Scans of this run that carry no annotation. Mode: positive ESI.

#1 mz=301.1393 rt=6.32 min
136.935/13
149.049/5
154.941/7
172.950/10
184.068/5
190.964/36
192.961/7
210.963/9
217.030/5
228.972/15
246.993/4
271.081/13
272.081/5
301.137/100

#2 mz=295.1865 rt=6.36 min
109.104/1
145.108/1
147.116/1
211.095/1
227.056/1
228.050/1
245.070/5
246.072/1
253.140/36
254.143/3
261.217/1
263.079/5
264.081/1
295.187/100

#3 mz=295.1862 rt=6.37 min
105.067/2
121.104/1
147.120/2
149.022/2
161.138/1
227.061/3
245.068/7
246.069/1
253.140/28
254.144/3
263.002/1
263.078/6
264.077/1
295.185/100

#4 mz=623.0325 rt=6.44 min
184.073/35
295.187/65
351.237/11
353.265/28
393.966/28
413.981/13
415.973/18
455.987/21
475.991/26
477.990/39
540.004/96
541.002/17
558.021/35
623.030/100

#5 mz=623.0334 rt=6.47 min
184.074/21
295.186/43
331.957/10
351.959/12
353.265/13
393.971/17
413.972/16
415.971/13
455.989/19
475.998/19
477.991/32
540.005/100
558.018/26
623.034/85

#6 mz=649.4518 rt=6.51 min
184.072/14
295.188/2
309.119/1
337.103/9
337.241/2
338.109/3
341.303/2
345.229/1
346.273/2
351.251/2
375.247/4
377.256/3
647.363/3
649.448/100

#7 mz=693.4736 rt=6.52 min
124.999/4
184.073/76
185.072/4
189.016/3
301.143/8
335.198/3
337.098/5
365.139/7
377.266/3
379.244/3
413.260/5
421.198/3
421.224/3
693.476/100

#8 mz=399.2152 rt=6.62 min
109.026/7
157.992/15
159.008/100
161.010/6
184.073/23
263.197/18
264.268/15
265.270/7
289.154/7
312.165/16
313.177/90
314.185/11
315.167/8
399.212/58

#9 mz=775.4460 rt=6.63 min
159.009/43
160.008/4
161.007/2
184.072/27
263.192/5
264.200/3
313.180/57
314.183/7
315.171/2
399.214/100
400.160/2
400.219/27
401.218/4

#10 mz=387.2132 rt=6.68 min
133.106/5
155.106/4
162.932/3
162.960/4
184.072/7
189.115/7
245.177/4
264.267/4
345.126/11
345.161/38
346.104/4
346.163/5
385.286/21
387.212/100

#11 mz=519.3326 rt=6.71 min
104.105/7
133.090/9
144.075/6
184.073/40
189.166/15
201.166/7
233.080/17
339.287/6
441.293/9
459.206/8
459.253/8
517.305/9
517.370/12
519.327/100

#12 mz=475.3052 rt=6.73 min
133.088/9
177.114/4
184.075/7
189.113/2
195.127/3
239.149/3
333.184/4
438.256/2
456.301/3
473.269/4
473.310/4
473.345/5
473.416/3
475.304/100

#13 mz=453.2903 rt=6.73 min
133.086/5
177.115/3
184.072/4
189.159/3
327.196/3
344.226/3
383.247/3
391.171/4
413.265/7
437.243/3
450.299/5
451.261/5
451.304/6
453.294/100

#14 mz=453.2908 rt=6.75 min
124.996/5
133.088/7
137.062/4
140.072/4
413.285/6
438.236/4
438.320/5
450.279/7
450.794/4
451.200/4
451.241/8
451.303/13
451.420/4
453.293/100

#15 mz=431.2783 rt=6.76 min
133.092/11
171.114/8
177.111/8
184.071/10
187.140/9
188.072/8
199.109/9
203.185/9
221.120/9
227.141/9
373.217/10
395.374/14
413.373/10
431.273/100

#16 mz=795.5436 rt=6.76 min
184.074/5
185.073/1
795.543/100

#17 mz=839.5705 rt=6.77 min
133.084/3
146.981/1
184.074/11
185.065/1
270.974/1
377.255/1
381.293/1
487.292/1
540.217/1
653.619/1
707.492/1
837.466/1
837.660/1
839.569/100

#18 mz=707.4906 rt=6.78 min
184.073/7
185.076/1
381.295/1
707.490/100

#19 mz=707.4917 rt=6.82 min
125.000/1
184.073/18
185.073/2
333.243/1
341.325/1
347.221/1
349.217/1
350.230/1
351.251/1
379.267/1
381.293/5
382.302/1
705.407/1
707.488/100

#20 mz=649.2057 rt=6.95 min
105.032/6
149.060/47
150.063/3
184.073/27
214.139/2
295.187/2
323.220/6
337.107/5
365.140/2
451.215/2
527.167/8
528.170/2
647.409/5
649.204/100

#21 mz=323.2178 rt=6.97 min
95.086/9
159.125/10
161.129/5
167.017/6
193.122/7
281.145/13
281.176/23
282.173/7
320.244/5
323.216/100

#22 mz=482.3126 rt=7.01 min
131.075/6
167.071/4
184.082/9
237.135/6
277.223/5
281.166/6
283.188/5
341.296/12
375.188/4
389.300/5
439.194/6
479.314/8
480.293/5
482.306/100

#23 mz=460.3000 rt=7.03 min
95.083/6
97.101/5
133.081/5
153.079/6
177.099/5
184.080/7
201.122/5
401.212/5
419.237/5
429.222/6
445.362/5
457.341/7
458.431/8
460.301/100

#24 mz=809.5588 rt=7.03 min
146.980/4
184.072/42
185.079/2
335.243/1
626.518/1
626.574/4
627.542/2
627.592/3
750.527/2
750.587/4
751.534/1
751.585/1
752.586/2
809.560/100

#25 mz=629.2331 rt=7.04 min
189.017/5
261.109/81
262.108/9
287.087/8
335.250/3
375.243/4
385.158/4
409.064/7
409.124/57
410.129/12
411.118/3
507.191/19
508.213/5
629.236/100

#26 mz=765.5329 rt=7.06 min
184.073/10
185.074/1
335.256/1
372.236/2
375.248/1
413.259/1
763.494/1
765.534/100

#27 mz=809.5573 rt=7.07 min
146.982/5
164.996/1
184.073/47
185.077/2
626.574/3
627.537/1
627.581/2
750.574/3
751.586/2
752.588/1
809.558/100

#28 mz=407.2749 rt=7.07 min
109.106/4
145.101/5
149.024/5
184.050/8
184.073/22
331.190/4
334.196/4
365.217/22
366.220/7
367.225/4
405.257/8
405.294/6
405.425/5
407.273/100

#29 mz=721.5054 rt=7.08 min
184.072/8
331.225/1
365.263/1
367.284/1
389.270/1
535.403/1
719.419/1
719.472/1
721.505/100

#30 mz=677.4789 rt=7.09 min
184.072/3
343.186/1
344.190/1
345.186/1
347.257/1
349.268/1
350.247/1
353.265/1
365.267/1
675.396/1
675.446/1
677.479/100

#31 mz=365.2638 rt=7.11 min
109.061/1
151.072/1
160.115/1
171.080/1
193.123/1
205.982/1
253.039/1
317.166/1
363.194/1
363.242/4
365.265/100

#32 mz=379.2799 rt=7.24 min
95.082/2
109.104/3
121.065/3
131.084/4
133.099/3
191.109/2
263.129/3
335.208/3
337.227/3
339.210/3
357.232/3
377.268/11
377.382/4
379.282/100

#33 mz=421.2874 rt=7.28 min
95.084/3
155.010/18
221.052/3
321.148/3
337.197/7
339.215/3
379.182/4
379.245/32
380.252/8
381.221/3
381.252/3
419.287/3
419.325/3
421.292/100

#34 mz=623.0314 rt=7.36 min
184.073/53
291.940/9
331.953/8
351.961/10
393.969/27
413.975/16
415.972/13
455.988/18
475.997/20
477.988/54
540.004/100
541.005/8
558.017/42
623.029/98

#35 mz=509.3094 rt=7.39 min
147.089/3
184.076/10
203.170/3
233.073/3
256.259/6
341.315/4
423.231/4
425.210/5
467.213/9
467.260/30
468.256/7
507.261/6
507.328/14
509.306/100

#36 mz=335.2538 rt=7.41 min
148.974/3
149.025/12
167.036/4
173.107/3
175.144/3
179.140/3
188.999/4
214.966/3
260.104/3
277.193/5
293.207/18
313.192/3
333.196/3
335.253/100

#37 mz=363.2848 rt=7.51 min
107.076/4
205.203/4
206.102/5
268.070/4
268.210/4
285.127/5
320.206/5
321.237/11
361.265/11
363.286/100

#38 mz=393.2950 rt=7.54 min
124.997/1
137.054/1
149.022/5
184.071/11
185.076/1
264.267/5
265.262/1
351.171/1
351.247/17
352.200/1
352.246/3
353.206/1
391.280/2
393.294/100

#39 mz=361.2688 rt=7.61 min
141.093/1
178.162/1
184.069/2
192.131/1
317.202/2
319.220/15
320.224/3
326.236/2
339.217/2
359.258/6
361.269/100

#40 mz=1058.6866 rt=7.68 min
264.270/4
272.254/4
282.278/20
283.283/3
300.288/7
536.501/13
537.506/4
554.368/2
554.512/72
555.515/26
556.520/5
572.523/100
573.526/37
574.525/8

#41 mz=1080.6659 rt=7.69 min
109.073/1
184.076/4
293.192/1
394.071/1
466.246/1
581.378/1
694.506/1
757.580/1
823.668/1
831.403/1
918.615/2
919.571/1
1078.589/1
1080.667/100

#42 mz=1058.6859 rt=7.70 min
264.269/4
272.257/5
282.278/21
283.281/5
300.290/7
518.491/3
536.506/12
537.507/5
554.512/76
555.516/32
556.519/5
572.523/100
573.526/41
574.530/8

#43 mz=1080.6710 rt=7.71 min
111.088/1
159.086/1
184.072/4
213.183/1
225.122/1
285.031/1
327.196/1
579.427/1
694.476/1
809.654/1
810.651/1
861.332/1
918.620/1
1080.672/100

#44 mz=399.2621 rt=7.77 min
98.985/5
109.102/8
125.000/9
149.094/5
184.071/100
185.080/10
188.984/5
246.894/4
264.265/74
265.266/8
321.241/6
363.281/20
364.288/12
397.336/6

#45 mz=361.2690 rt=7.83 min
139.001/6
149.025/100
184.055/4
185.047/7
251.119/11
259.110/5
276.182/4
319.200/4
359.237/4

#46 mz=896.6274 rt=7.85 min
184.069/14
264.268/12
272.259/8
282.276/50
300.290/21
301.295/9
314.265/8
536.500/14
554.409/10
554.511/100
555.516/33
572.525/72
573.529/25
574.514/8

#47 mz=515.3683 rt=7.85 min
184.072/9
228.792/6
256.241/9
256.264/15
257.271/7
283.254/12
284.272/10
313.248/8
413.303/7
453.311/6
475.298/11
513.300/7
513.378/12
515.364/100

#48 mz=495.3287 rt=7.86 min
143.084/4
184.072/30
204.063/4
221.203/4
363.288/4
401.252/4
453.332/100
454.331/22
455.345/5
457.359/5
465.223/5
493.269/5
493.326/16
493.364/11

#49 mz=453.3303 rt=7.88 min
151.109/3
187.147/3
189.017/3
351.344/3
353.332/3
385.228/3
391.282/3
413.261/4
450.336/3
451.291/5
451.319/6
451.374/4
453.330/100

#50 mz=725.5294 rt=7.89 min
184.074/13
321.239/3
363.285/100
364.287/30
365.290/6
385.232/14
386.232/4
723.426/2

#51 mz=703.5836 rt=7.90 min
184.072/31
321.237/3
363.286/100
364.205/2
364.287/28
365.130/2
365.286/4
385.234/3
701.462/3

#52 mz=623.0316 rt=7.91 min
289.945/18
311.946/9
331.953/16
393.972/24
413.968/14
415.976/20
455.991/20
475.988/19
477.993/34
540.009/99
540.994/15
541.025/11
558.022/41
623.029/100

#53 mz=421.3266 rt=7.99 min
161.005/7
179.125/3
181.055/4
203.039/6
207.061/3
221.054/5
321.146/10
378.273/4
379.239/4
379.278/10
380.282/7
419.266/6
419.316/5
421.325/100

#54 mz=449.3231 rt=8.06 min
158.963/5
184.889/5
227.182/5
265.255/5
393.334/6
443.720/5
446.360/5
447.323/37
449.325/100

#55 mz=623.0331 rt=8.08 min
287.951/13
331.948/20
351.962/19
393.974/27
413.963/23
415.962/14
455.990/13
475.986/32
477.986/44
540.002/100
541.016/15
558.011/38
621.414/20
623.030/98

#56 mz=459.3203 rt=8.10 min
135.040/3
149.023/5
150.057/3
185.062/3
203.143/3
425.305/3
457.282/4
457.331/6
459.319/100

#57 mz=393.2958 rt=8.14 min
107.070/4
121.030/6
148.976/4
149.024/52
150.030/10
184.033/7
184.073/74
185.066/6
264.263/27
265.275/6
281.170/16
282.168/5
391.313/5
393.296/100

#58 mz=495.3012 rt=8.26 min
104.103/2
184.076/12
202.094/2
225.111/6
264.206/3
429.299/3
449.373/2
492.325/3
493.369/11
495.300/100

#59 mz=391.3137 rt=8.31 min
107.074/2
121.033/4
122.029/2
125.002/4
149.023/100
150.029/8
167.042/4
179.082/2
184.073/16
212.984/2
264.265/14
265.263/3
349.269/3
391.315/34

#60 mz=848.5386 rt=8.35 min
146.981/100
184.072/52
575.492/23
597.484/41
598.495/22
599.499/10
721.417/10
721.480/38
722.483/15
723.483/13
780.505/44
780.541/57
781.554/40
782.545/11

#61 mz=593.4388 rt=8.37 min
95.089/7
212.097/4
247.242/6
253.136/32
254.144/4
281.165/6
320.857/5
363.241/4
363.275/14
551.385/11
590.353/5
590.406/6
591.412/24
593.434/100

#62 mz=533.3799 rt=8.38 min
184.068/2
211.101/1
212.096/2
219.098/1
227.129/2
231.119/1
237.098/1
249.112/3
253.123/1
337.213/1
347.309/1
531.370/4
531.427/3
533.379/100

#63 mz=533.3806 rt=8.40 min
109.104/1
149.087/1
190.924/1
226.946/1
249.106/1
253.144/1
275.123/1
275.171/1
471.349/1
491.341/1
530.530/1
531.361/2
531.406/2
533.382/100

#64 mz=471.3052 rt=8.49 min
135.006/3
197.029/3
199.053/3
200.958/3
312.287/3
412.367/3
431.294/3
468.480/3
469.310/3
469.358/7
471.307/100

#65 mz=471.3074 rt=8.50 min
184.082/6
200.949/9
255.129/4
356.258/4
409.321/5
469.130/4
469.312/5
469.392/8
469.458/6
471.305/100

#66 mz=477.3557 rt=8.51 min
119.093/5
179.064/5
201.096/4
208.103/8
221.123/5
242.156/5
349.276/4
391.328/5
474.440/5
475.275/5
475.371/23
477.349/100

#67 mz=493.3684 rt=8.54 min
104.108/4
123.119/6
149.068/4
184.077/7
184.872/5
211.033/4
279.197/5
294.325/4
453.313/13
455.302/7
490.339/7
491.368/31
491.430/8
493.365/100

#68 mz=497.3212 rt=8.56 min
158.965/25
184.071/12
189.112/6
201.108/7
226.953/24
243.127/6
494.343/17
494.376/12
494.523/7
494.546/11
494.587/10
495.378/18
495.556/12
497.323/100

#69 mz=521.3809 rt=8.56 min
209.070/5
211.068/5
225.111/30
235.127/25
236.134/7
237.145/9
249.914/5
253.140/27
254.150/8
263.164/7
479.336/9
518.392/5
519.396/33
521.380/100

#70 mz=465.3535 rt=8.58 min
109.108/3
121.044/3
135.004/4
422.335/3
423.329/3
433.282/3
433.328/10
462.323/3
463.194/3
463.275/4
463.340/9
463.374/16
465.352/100

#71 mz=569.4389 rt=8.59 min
125.093/4
138.089/6
189.108/6
226.951/8
284.295/10
311.307/5
312.321/6
313.196/8
315.151/8
317.131/7
317.169/29
339.299/5
567.405/15
569.437/100

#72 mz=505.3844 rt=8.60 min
105.072/6
111.073/4
184.893/16
185.896/4
219.097/4
239.147/4
247.129/4
249.147/9
304.230/4
361.285/5
465.311/5
503.386/17
503.466/6
505.386/100

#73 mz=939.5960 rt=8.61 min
184.071/5
226.952/3
233.110/18
234.124/3
441.300/3
505.381/4
517.384/25
518.393/12
519.345/3
519.406/5
747.514/4
806.560/4
937.571/3
939.600/100

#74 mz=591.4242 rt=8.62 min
119.045/13
252.872/13
253.141/55
310.325/16
320.825/17
455.312/14
549.355/16
549.385/17
550.388/14
551.371/13
559.378/17
588.446/20
589.340/19
589.440/100

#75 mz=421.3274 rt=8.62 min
121.030/4
146.984/12
148.989/6
149.022/100
150.023/14
163.129/3
167.039/4
221.058/4
263.197/4
321.140/9
419.347/11
421.328/26

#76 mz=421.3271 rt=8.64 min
145.097/3
146.977/6
149.023/100
150.027/12
155.007/2
167.039/3
184.076/3
184.883/3
221.050/6
321.126/5
321.155/6
419.290/2
419.348/5
421.327/11

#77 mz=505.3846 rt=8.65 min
138.131/3
184.893/6
221.145/4
226.955/4
252.861/3
305.187/4
406.322/3
445.323/4
467.334/17
467.360/19
503.404/19
503.477/4
505.387/100

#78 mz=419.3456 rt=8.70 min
141.089/5
146.981/6
149.022/76
150.029/25
158.968/5
203.039/6
221.046/8
321.074/5
321.145/23
377.315/7
378.290/6
417.314/10
417.370/11
419.348/100

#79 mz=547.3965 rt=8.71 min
142.940/2
225.110/76
226.111/14
253.063/3
253.139/100
254.146/13
261.145/49
262.150/12
263.135/2
345.271/3
545.304/2
545.366/11
545.415/12
547.395/22

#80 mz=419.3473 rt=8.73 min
146.976/11
149.025/38
158.959/6
171.112/4
221.016/5
221.055/13
321.140/13
377.230/4
377.300/9
400.321/7
417.373/19
419.352/100

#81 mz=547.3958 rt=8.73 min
142.940/2
184.892/2
211.093/3
225.108/35
226.117/6
227.127/3
253.142/48
254.141/9
255.150/2
261.146/100
262.149/20
263.150/3
265.140/2
545.416/24

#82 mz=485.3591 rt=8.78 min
105.074/4
133.103/2
158.958/2
201.088/100
202.090/12
203.099/3
213.013/3
242.116/4
283.287/2
447.299/2
485.356/51

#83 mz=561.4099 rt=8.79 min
185.104/1
239.128/2
249.115/4
265.153/2
275.122/10
275.163/2
276.121/3
277.148/2
473.303/2
475.407/2
559.356/3
559.405/7
559.540/2
561.409/100

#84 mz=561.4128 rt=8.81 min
163.105/1
211.096/1
239.126/3
249.109/3
253.131/1
265.144/1
275.124/5
276.134/2
306.141/1
429.330/2
519.380/1
558.553/1
559.424/5
561.411/100

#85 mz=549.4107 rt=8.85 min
253.139/13
254.144/3
263.194/4
312.174/4
313.179/100
547.360/2
547.425/8
549.410/48

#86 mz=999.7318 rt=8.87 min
200.952/3
263.173/2
263.196/6
313.180/84
314.176/11
315.178/4
549.411/7
553.300/10
553.385/100
554.264/3
554.393/26
555.395/10
725.555/3
996.603/2

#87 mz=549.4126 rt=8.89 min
225.112/27
226.111/3
253.141/31
263.164/5
263.193/7
291.192/3
313.101/6
313.181/70
507.340/4
546.404/4
547.279/4
547.426/17
547.496/4
549.412/100

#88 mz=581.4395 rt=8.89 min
209.117/1
213.034/1
252.884/1
267.122/1
293.215/1
379.275/1
381.250/1
385.303/1
578.394/2
578.447/3
579.336/1
579.383/4
579.438/5
581.438/100

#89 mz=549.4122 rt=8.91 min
225.112/15
226.112/3
239.122/2
253.097/2
253.138/10
263.162/7
264.169/4
265.138/3
291.187/3
313.177/33
505.359/3
505.387/3
547.432/17
549.410/100

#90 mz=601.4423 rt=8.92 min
200.948/3
315.157/10
317.171/100
318.177/17
319.184/3
319.227/2
599.382/2
599.432/5
599.467/5
601.448/15

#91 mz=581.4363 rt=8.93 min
195.063/4
290.209/4
293.204/4
299.128/5
381.220/4
411.349/6
449.211/4
532.474/3
578.373/5
578.444/8
578.496/4
579.412/18
579.440/20
581.436/100

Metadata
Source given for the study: animalia
MS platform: maXis
Preparation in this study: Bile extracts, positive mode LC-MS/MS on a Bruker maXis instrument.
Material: bile
Method: positive mode LC-MS/MS, maXis
Study: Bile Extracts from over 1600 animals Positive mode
